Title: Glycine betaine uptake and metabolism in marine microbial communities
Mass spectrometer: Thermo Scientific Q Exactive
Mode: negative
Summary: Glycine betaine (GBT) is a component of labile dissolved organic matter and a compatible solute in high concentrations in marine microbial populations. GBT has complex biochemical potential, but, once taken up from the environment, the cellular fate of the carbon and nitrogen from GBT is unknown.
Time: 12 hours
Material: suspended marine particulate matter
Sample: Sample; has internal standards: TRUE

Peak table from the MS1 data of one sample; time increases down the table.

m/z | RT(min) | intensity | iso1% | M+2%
114.935 | 10.74 | 2.2e5 | - | -
134.960 | 10.74 | 1.6e5 | - | -
122.967 | 10.75 | 1.8e5 | - | -
78.918 | 10.75 | 1.4e5 | - | -
348.870 | 10.75 | 1.2e5 | - | -
194.905 | 10.77 | 3.2e5 | - | -
60.967 | 10.79 | 5.7e5 | - | -
189.077 | 10.80 | 2.3e5 | - | -
114.935 | 10.80 | 1.8e5 | - | -
61.005 | 10.83 | 2.2e5 | - | -
65.013 | 10.85 | 8.4e5 | - | -
145.051 | 10.85 | 8.4e5 | - | -
92.024 | 10.85 | 7.4e5 | - | -
131.035 | 10.85 | 4.1e5 | - | -
105.045 | 10.85 | 3.9e5 | - | -
95.024 | 10.85 | 2.8e5 | - | -
111.055 | 10.85 | 2.6e5 | - | -
124.051 | 10.85 | 2.5e5 | - | -
146.071 | 10.85 | 1.4e5 | - | -
171.067 | 10.86 | 3.5e5 | - | -
117.018 | 10.86 | 9.7e4 | - | -
60.974 | 10.88 | 2.4e5 | - | -
228.038 | 10.88 | 2.4e5 | - | -
72.008 | 10.88 | 2.0e5 | - | -
101.023 | 10.88 | 1.5e5 | - | -
93.033 | 10.90 | 5.7e5 | - | -
96.976 | 10.91 | 2.6e5 | - | -
214.933 | 10.93 | 1.1e5 | - | -
75.993 | 10.94 | 1.7e5 | - | -
162.959 | 10.94 | 1.7e5 | - | -
188.954 | 10.99 | 1.4e5 | - | -
60.870 | 11.00 | 7.3e5 | - | -
130.040 | 11.00 | 4.1e5 | - | -
159.066 | 11.00 | 3.5e5 | - | -
123.055 | 11.00 | 3.4e5 | - | -
186.078 | 11.00 | 3.1e5 | - | -
72.008 | 11.00 | 1.8e5 | - | -
173.082 | 11.00 | 1.5e5 | - | -
103.998 | 11.02 | 1.6e5 | - | -
404.559 | 11.02 | 1.3e5 | - | -
92.024 | 11.04 | 6.1e5 | - | -
131.035 | 11.04 | 5.2e5 | - | -
148.051 | 11.04 | 5.0e5 | - | -
136.051 | 11.04 | 4.9e5 | - | -
65.013 | 11.04 | 4.7e5 | - | -
105.045 | 11.04 | 4.2e5 | - | -
118.040 | 11.04 | 4.2e5 | - | -
82.029 | 11.04 | 4.1e5 | - | -
157.051 | 11.04 | 4.0e5 | - | -
134.035 | 11.04 | 3.9e5 | - | -
180.957 | 11.04 | 3.8e5 | - | -
133.051 | 11.04 | 3.7e5 | - | -
121.051 | 11.04 | 3.4e5 | - | -
171.067 | 11.04 | 3.2e5 | - | -
107.024 | 11.04 | 2.9e5 | - | -
175.061 | 11.04 | 2.4e5 | - | -
61.005 | 11.04 | 2.2e5 | - | -
222.915 | 11.04 | 2.1e5 | - | -
213.073 | 11.04 | 2.0e5 | - | -
102.055 | 11.04 | 1.9e5 | - | -
147.067 | 11.04 | 1.6e5 | - | -
161.045 | 11.04 | 1.6e5 | - | -
280.906 | 11.04 | 1.6e5 | - | -
124.051 | 11.04 | 1.5e5 | - | -
187.061 | 11.04 | 1.2e5 | - | -
81.045 | 11.05 | 2.9e5 | - | -
112.985 | 11.05 | 1.7e5 | - | -
238.949 | 11.07 | 1.5e5 | - | -
96.008 | 11.07 | 1.4e5 | - | -
117.018 | 11.08 | 1.5e5 | - | -
114.935 | 11.10 | 2.2e5 | - | -
85.028 | 11.12 | 1.4e5 | - | -
162.959 | 11.13 | 1.9e5 | - | -
60.975 | 11.15 | 1.5e5 | - | -
122.966 | 11.16 | 1.3e5 | - | -
111.019 | 11.16 | 9.2e4 | - | -
337.906 | 11.18 | 5.3e5 | - | -
105.935 | 11.18 | 1.2e5 | - | -
91.058 | 11.21 | 4.3e5 | - | -
141.000 | 11.21 | 1.1e5 | - | -
114.935 | 11.23 | 2.1e5 | - | -
289.054 | 11.24 | 1.4e5 | - | -
188.939 | 11.24 | 1.3e5 | - | -
147.029 | 11.27 | 1.7e5 | - | -
199.170 | 11.27 | 1.6e5 | - | -
101.023 | 11.27 | 1.4e5 | - | -
88.039 | 11.30 | 1.5e5 | - | -
100.003 | 11.30 | 9.5e4 | - | -
312.130 | 11.32 | 1.3e5 | - | -
155.058 | 11.33 | 5.8e5 | - | -
92.024 | 11.36 | 5.6e5 | - | -
68.013 | 11.36 | 5.2e5 | - | -
122.035 | 11.36 | 3.4e5 | - | -
110.035 | 11.36 | 2.9e5 | - | -
99.019 | 11.36 | 2.5e5 | - | -
60.974 | 11.39 | 2.1e5 | - | -
162.067 | 11.39 | 1.9e5 | - | -
147.067 | 11.39 | 1.9e5 | - | -
202.073 | 11.39 | 1.2e5 | - | -
61.004 | 11.41 | 4.6e5 | - | -
